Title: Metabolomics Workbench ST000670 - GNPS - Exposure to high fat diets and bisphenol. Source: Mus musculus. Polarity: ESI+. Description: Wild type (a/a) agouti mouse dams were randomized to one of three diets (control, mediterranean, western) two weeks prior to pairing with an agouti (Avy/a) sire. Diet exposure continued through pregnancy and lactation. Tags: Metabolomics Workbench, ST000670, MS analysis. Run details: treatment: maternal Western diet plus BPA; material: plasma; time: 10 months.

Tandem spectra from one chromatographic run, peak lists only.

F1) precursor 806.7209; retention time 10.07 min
**dominant, > 33 %** 184.073; 784.589; 806.723
**intermediate, 8–33 %** 509.453; 533.455; 535.468; 547.469; 561.487
**minor, ≤ 8 %** 124.998; 507.443; 521.457; 549.494; 561.508; 575.498; 589.524; 784.649; 784.729

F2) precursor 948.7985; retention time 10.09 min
**dominant, > 33 %** 937.792; 940.821; 948.794
**minor, ≤ 8 %** 577.518; 600.506; 601.509; 603.527; 624.509; 625.510; 626.520; 627.525; 629.541; 650.519; 651.522; 923.754; 924.799; 931.760; 941.682

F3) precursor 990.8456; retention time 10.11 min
**dominant, > 33 %** 970.786; 980.864; 990.846
**intermediate, 8–33 %** 88.112; 623.504; 649.516; 963.732
**minor, ≤ 8 %** 625.514; 655.503; 673.513; 953.761; 964.716; 970.859; 980.708; 980.760; 980.807; 980.933

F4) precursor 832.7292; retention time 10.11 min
**dominant, > 33 %** 832.741
**intermediate, 8–33 %** 535.475; 559.475; 561.488; 573.492; 575.506
**minor, ≤ 8 %** 123.118; 149.136; 184.073; 237.220; 261.231; 263.237; 299.255; 313.274; 313.285; 337.274; 533.463; 537.490; 545.449; 547.473; 549.491; 559.686; 563.502; 587.506; 603.540; 649.518; 815.689; 815.723

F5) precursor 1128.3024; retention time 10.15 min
**dominant, > 33 %** 1128.317
**intermediate, 8–33 %** 355.070; 429.089; 975.742; 978.752; 978.842
**minor, ≤ 8 %** 225.043; 239.095; 295.104; 299.063; 359.027; 369.121; 373.080; 415.036; 503.108; 577.131; 600.503; 651.145; 975.825; 1111.285; 1111.323

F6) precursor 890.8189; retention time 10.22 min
**dominant, > 33 %** 547.473; 549.489; 573.489; 575.504; 890.810
**intermediate, 8–33 %** 577.521; 601.518
**minor, ≤ 8 %** 88.112; 237.221; 263.237; 313.272; 603.538; 829.728; 846.752

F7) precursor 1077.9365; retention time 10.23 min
**dominant, > 33 %** 601.521; 1077.933
**intermediate, 8–33 %** 184.073; 623.506; 625.519; 922.787
**minor, ≤ 8 %** 203.179; 269.228; 287.238; 337.275; 339.290; 599.507; 795.675; 887.748; 905.760

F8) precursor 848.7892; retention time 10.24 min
**dominant, > 33 %** 549.483; 550.492; 551.496; 574.492; 575.498; 576.507; 577.511
**intermediate, 8–33 %** 547.471; 548.476; 573.486; 602.523; 603.526; 831.734
**minor, ≤ 8 %** 578.522; 579.527; 601.519; 813.723; 846.041

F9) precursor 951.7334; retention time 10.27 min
**dominant, > 33 %** 942.849
**intermediate, 8–33 %** 951.737
**minor, ≤ 8 %** 934.788

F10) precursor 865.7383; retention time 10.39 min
**dominant, > 33 %** 860.773; 865.728
**intermediate, 8–33 %** 561.488; 563.504; 575.505; 587.507; 589.518; 601.520
**minor, ≤ 8 %** 549.491; 573.491; 577.525; 603.534; 842.834; 843.748

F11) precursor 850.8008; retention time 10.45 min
**dominant, > 33 %** 551.498; 576.509; 577.513
**intermediate, 8–33 %** 369.352; 550.492; 552.508; 553.511; 575.505; 578.523; 579.525
**minor, ≤ 8 %** 549.487; 604.540; 605.543; 688.607; 833.751

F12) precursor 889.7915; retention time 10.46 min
**dominant, > 33 %** 853.730
**intermediate, 8–33 %** 850.781; 889.790
**minor, ≤ 8 %** 551.497; 553.512; 575.507; 576.507; 577.511; 579.527; 597.489

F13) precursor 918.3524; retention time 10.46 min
**dominant, > 33 %** 613.892; 918.352
**intermediate, 8–33 %** 612.888; 614.901
**minor, ≤ 8 %** 601.517; 603.533; 611.928; 615.514; 615.897; 915.410

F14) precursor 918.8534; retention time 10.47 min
**dominant, > 33 %** 613.893; 614.897
**minor, ≤ 8 %** 612.888; 615.902; 918.853

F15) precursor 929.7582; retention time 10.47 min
**dominant, > 33 %** 613.893; 614.897; 929.761
**intermediate, 8–33 %** 919.356
**minor, ≤ 8 %** 612.883; 615.899; 918.354

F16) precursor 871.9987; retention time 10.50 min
**dominant, > 33 %** 601.522; 611.882
**intermediate, 8–33 %** 575.516; 611.916
**minor, ≤ 8 %** 339.285; 573.482; 575.497

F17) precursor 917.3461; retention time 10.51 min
**dominant, > 33 %** 612.886; 613.893; 917.346
**intermediate, 8–33 %** 611.881
**minor, ≤ 8 %** 614.896; 904.817

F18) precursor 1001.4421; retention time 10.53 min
**dominant, > 33 %** 984.895; 1001.441
**intermediate, 8–33 %** 102.128; 654.555; 984.807; 985.411
**minor, ≤ 8 %** 652.535; 653.551; 680.575; 958.779; 958.806; 958.879; 959.385; 984.723

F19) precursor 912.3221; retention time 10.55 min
**dominant, > 33 %** 905.756
**intermediate, 8–33 %** 591.533; 912.314
**minor, ≤ 8 %** 603.535; 607.853; 608.859; 609.865; 610.871; 611.878; 613.518; 623.500; 625.517; 895.770

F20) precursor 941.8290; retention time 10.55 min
**dominant, > 33 %** 941.829
**intermediate, 8–33 %** 912.317; 912.801
**minor, ≤ 8 %** 59.062; 565.523; 577.523; 589.520; 591.534; 607.854; 608.861; 609.865; 610.872; 611.880; 612.886; 613.522; 613.887; 614.614; 625.521; 627.528; 639.535; 894.861; 894.891; 895.769; 905.757; 924.832; 938.798

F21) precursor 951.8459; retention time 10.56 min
**dominant, > 33 %** 603.535; 604.539; 652.539
**intermediate, 8–33 %** 628.539; 651.535; 934.794
**minor, ≤ 8 %** 265.253; 295.242; 313.252; 314.255; 339.289; 340.293; 605.547; 606.554; 625.517; 626.523; 627.535; 629.550; 630.553; 650.522; 654.553; 941.827; 948.767

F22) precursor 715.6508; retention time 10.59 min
**dominant, > 33 %** 369.353; 370.357
**intermediate, 8–33 %** 381.352
**minor, ≤ 8 %** 147.116; 161.133; 698.596; 702.616

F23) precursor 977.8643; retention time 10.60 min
**dominant, > 33 %** 931.775
**intermediate, 8–33 %** 629.550; 630.553
**minor, ≤ 8 %** 632.569; 649.516; 651.536; 652.540; 656.571; 678.555; 960.811

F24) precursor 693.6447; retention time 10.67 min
**dominant, > 33 %** 369.352; 370.356; 371.359; 372.362; 603.534; 673.591
**minor, ≤ 8 %** 147.116; 148.119; 161.132; 162.136; 175.148; 205.191; 385.307; 397.311; 577.524; 676.603

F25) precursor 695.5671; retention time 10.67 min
**dominant, > 33 %** 695.574
**intermediate, 8–33 %** 370.355; 371.359
**minor, ≤ 8 %** 161.132; 327.229; 369.352; 372.362; 373.364; 580.534; 603.532; 673.593; 676.586; 693.626

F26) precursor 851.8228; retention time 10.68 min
**dominant, > 33 %** 552.508; 577.520; 578.524
**intermediate, 8–33 %** 551.504; 695.574
**minor, ≤ 8 %** 580.537

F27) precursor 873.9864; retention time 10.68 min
**dominant, > 33 %** 552.508; 577.520; 578.522; 851.791
**intermediate, 8–33 %** 551.504
**minor, ≤ 8 %** 575.504

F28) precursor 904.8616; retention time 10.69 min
**dominant, > 33 %** 603.532; 604.537; 605.540
**intermediate, 8–33 %** 602.523; 606.554; 607.556; 887.798
**minor, ≤ 8 %** 265.252; 575.502; 576.506; 577.513; 578.521; 579.525; 601.519; 629.548; 630.553; 631.557; 901.925

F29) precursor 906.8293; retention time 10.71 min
**dominant, > 33 %** 906.832
**intermediate, 8–33 %** 604.534; 605.540; 606.545; 607.549
**minor, ≤ 8 %** 576.507; 577.511; 578.514; 579.524; 580.530; 602.523; 603.528; 608.560; 609.563; 625.514; 631.556; 632.560; 633.567; 889.803

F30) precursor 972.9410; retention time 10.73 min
**dominant, > 33 %** 907.773
**intermediate, 8–33 %** 88.113
**minor, ≤ 8 %** 603.535; 625.516
